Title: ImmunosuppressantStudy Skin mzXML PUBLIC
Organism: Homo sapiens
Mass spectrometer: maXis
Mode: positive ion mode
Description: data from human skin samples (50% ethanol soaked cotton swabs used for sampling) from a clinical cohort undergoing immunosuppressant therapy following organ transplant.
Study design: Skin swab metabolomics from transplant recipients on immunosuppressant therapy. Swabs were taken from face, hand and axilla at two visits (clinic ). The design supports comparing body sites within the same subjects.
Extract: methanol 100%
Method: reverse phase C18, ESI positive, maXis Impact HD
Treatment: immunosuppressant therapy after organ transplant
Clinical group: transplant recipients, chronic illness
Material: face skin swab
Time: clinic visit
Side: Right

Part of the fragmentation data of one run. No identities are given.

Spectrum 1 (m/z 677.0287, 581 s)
89.0607 (58), 133.0871 (98), 177.1114 (63), 255.2331 (997), 256.2357 (153), 269.2487 (43), 283.2641 (999), 284.2665 (220), 333.1852 (43), 377.2160 (67), 421.2451 (43), 673.5027 (94), 674.5104 (86), 675.5162 (88)

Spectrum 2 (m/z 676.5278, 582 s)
117.0878 (53), 133.0873 (61), 177.1120 (91), 255.2318 (999), 256.2355 (141), 283.2632 (845), 284.2661 (140), 285.2684 (66), 333.1865 (67), 361.2341 (49), 377.2170 (54), 673.5016 (167), 674.5013 (136), 676.5185 (55)

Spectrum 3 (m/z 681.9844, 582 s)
119.0865 (73), 125.0964 (111), 207.1407 (66), 233.1759 (79), 255.2329 (781), 256.2371 (246), 257.2323 (63), 283.2638 (670), 284.2679 (219), 333.1866 (138), 377.2138 (100), 378.2230 (90), 399.2127 (79), 681.9855 (999)

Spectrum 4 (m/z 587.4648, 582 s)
89.0589 (71), 152.0730 (69), 167.1029 (67), 239.0897 (61), 283.2617 (212), 295.9103 (65), 303.1903 (143), 331.2249 (999), 332.2293 (327), 333.2073 (73), 457.3838 (69), 585.4517 (141), 585.4964 (107), 587.4637 (363)

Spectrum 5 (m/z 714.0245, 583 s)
133.0870 (129), 281.2466 (307), 283.2689 (223), 309.2791 (999), 310.2842 (209), 311.2946 (186), 401.2304 (344), 403.2453 (198), 429.2635 (325), 431.2755 (304), 433.2889 (221), 681.4849 (154), 681.9833 (152), 711.5208 (136)

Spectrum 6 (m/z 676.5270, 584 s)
133.0847 (58), 177.1134 (59), 255.2325 (999), 256.2343 (186), 283.2628 (501), 284.2664 (145), 333.1865 (59), 363.2168 (73), 377.2160 (65), 389.2315 (73), 421.2391 (68), 673.5007 (74), 674.4973 (79), 676.5181 (62)

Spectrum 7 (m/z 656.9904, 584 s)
151.1138 (62), 255.2317 (450), 256.2333 (100), 283.2634 (999), 284.2658 (186), 309.2798 (114), 310.2833 (75), 321.2403 (68), 345.2417 (116), 347.2165 (82), 361.2343 (243), 377.2136 (71), 421.2359 (86), 587.4594 (99)

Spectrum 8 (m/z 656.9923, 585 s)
255.2320 (861), 256.2346 (218), 283.2635 (999), 284.2659 (324), 309.2758 (130), 333.1870 (63), 347.2179 (70), 361.2338 (206), 373.2348 (69), 377.2142 (138), 483.3759 (60), 587.4620 (110), 653.5225 (67), 655.4911 (64)

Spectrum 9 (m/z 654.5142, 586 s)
133.0851 (104), 151.1093 (73), 239.2323 (76), 255.2321 (999), 256.2358 (212), 283.2641 (799), 284.2674 (174), 317.1714 (102), 377.2172 (120), 587.4625 (106), 588.4730 (88), 651.4883 (179), 651.9978 (144), 652.4990 (93)

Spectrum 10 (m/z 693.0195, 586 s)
139.0724 (120), 255.2333 (299), 265.2576 (124), 281.2456 (322), 282.2550 (127), 283.2639 (769), 284.2689 (189), 309.2780 (999), 310.2813 (458), 311.2920 (205), 377.2255 (242), 378.2212 (136), 690.5386 (283), 691.4750 (279)

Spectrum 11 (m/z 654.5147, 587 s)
89.0582 (65), 255.2320 (999), 256.2351 (259), 283.2624 (497), 284.2683 (225), 309.2758 (67), 317.1720 (84), 345.2399 (65), 369.2418 (67), 373.2312 (66), 587.4623 (201), 651.4888 (98), 651.9918 (135), 652.5027 (62)

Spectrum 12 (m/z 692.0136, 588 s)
135.1155 (95), 177.1136 (110), 255.2296 (518), 256.2360 (146), 281.2471 (294), 282.2501 (220), 283.2583 (206), 284.2688 (200), 309.2781 (999), 310.2802 (179), 421.2302 (96), 659.4713 (95), 687.8387 (89), 689.5217 (227)

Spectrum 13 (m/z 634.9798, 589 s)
133.0875 (75), 227.2005 (91), 255.2318 (939), 256.2385 (143), 269.2441 (96), 283.2635 (999), 284.2660 (285), 309.2786 (82), 333.1925 (87), 347.2191 (591), 348.2220 (338), 377.2123 (75), 631.4900 (86), 632.4885 (96)

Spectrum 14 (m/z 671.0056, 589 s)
133.0854 (169), 239.2415 (118), 281.2514 (92), 283.2628 (999), 284.2675 (304), 285.2700 (104), 309.2791 (277), 310.2823 (214), 311.2932 (275), 333.1894 (118), 359.2202 (94), 361.2326 (137), 363.2090 (100), 413.2632 (96)

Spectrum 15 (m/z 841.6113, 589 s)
115.1119 (371), 117.0895 (258), 173.1550 (945), 174.1591 (244), 175.1214 (262), 231.1974 (235), 255.2337 (556), 256.2344 (371), 283.2709 (262), 289.2391 (479), 369.2603 (330), 429.2861 (230), 838.6344 (999), 839.6331 (814)

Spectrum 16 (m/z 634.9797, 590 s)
133.0850 (55), 199.1685 (88), 255.2327 (825), 256.2321 (202), 269.2456 (73), 283.2639 (999), 284.2678 (282), 289.1626 (80), 319.1862 (107), 333.1940 (58), 347.2178 (240), 348.2219 (119), 429.2401 (57), 632.4943 (143)

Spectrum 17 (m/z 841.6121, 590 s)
115.1116 (603), 117.0909 (518), 173.1535 (950), 175.1326 (329), 203.1309 (270), 229.1417 (364), 231.1967 (617), 232.2018 (310), 255.2316 (896), 256.2387 (490), 369.2631 (283), 545.3658 (391), 838.6383 (999), 839.6389 (351)

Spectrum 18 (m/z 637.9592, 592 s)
127.1510 (81), 223.1318 (81), 255.2323 (999), 256.2354 (403), 258.2489 (85), 283.2646 (604), 284.2649 (177), 309.2797 (124), 311.2915 (126), 333.1956 (113), 377.2118 (96), 378.2267 (88), 634.5401 (94), 637.9608 (717)

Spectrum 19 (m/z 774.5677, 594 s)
115.0723 (85), 135.1064 (77), 255.2198 (108), 269.2473 (999), 270.2525 (127), 283.2613 (136), 297.2812 (149), 333.1909 (151), 371.1121 (79), 377.2140 (172), 421.2641 (83), 487.2994 (110), 724.7946 (83), 771.5698 (102)

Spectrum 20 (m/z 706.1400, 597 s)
87.0417 (118), 184.8877 (132), 226.9539 (176), 233.0285 (126), 234.1790 (118), 269.2392 (188), 301.2782 (106), 311.3049 (179), 389.2515 (106), 556.6967 (112), 670.3766 (115), 686.7739 (126), 703.5778 (126), 706.1416 (999)
